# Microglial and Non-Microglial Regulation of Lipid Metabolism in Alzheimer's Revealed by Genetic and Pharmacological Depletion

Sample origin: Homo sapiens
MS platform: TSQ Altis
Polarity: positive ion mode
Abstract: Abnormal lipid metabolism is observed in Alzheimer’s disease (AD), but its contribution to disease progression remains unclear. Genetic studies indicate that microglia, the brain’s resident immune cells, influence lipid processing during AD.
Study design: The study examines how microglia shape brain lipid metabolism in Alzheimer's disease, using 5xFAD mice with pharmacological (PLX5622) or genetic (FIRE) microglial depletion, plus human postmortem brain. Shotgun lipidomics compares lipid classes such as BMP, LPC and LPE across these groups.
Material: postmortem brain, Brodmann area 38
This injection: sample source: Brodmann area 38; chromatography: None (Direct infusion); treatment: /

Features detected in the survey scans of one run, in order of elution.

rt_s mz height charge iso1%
4 702.8 1.7e5 - -
7 663.5 2.5e5 - -
8 657.0 3.5e5 - -
8 486.7 2.0e5 - -
8 770.0 1.4e5 - -
8 692.7 1.3e5 - -
8 687.5 1.1e5 - -
8 522.6 9.3e4 - -
9 768.1 1.0e5 - -
9 792.9 7.6e4 - -
10 748.8 1.3e5 - -
10 591.9 6.4e5 - -
10 776.4 3.5e5 - -
10 848.7 9.9e4 - -
11 640.1 3.7e5 - -
11 616.5 2.0e5 - -
11 587.0 1.7e5 - -
11 681.8 7.7e4 - -
11 707.9 6.9e4 - -
13 596.8 1.9e5 - -
13 700.0 1.3e5 - -
13 506.9 1.2e5 - -
14 745.2 1.0e5 - -
14 767.0 8.0e4 - -
15 496.8 7.2e5 - -
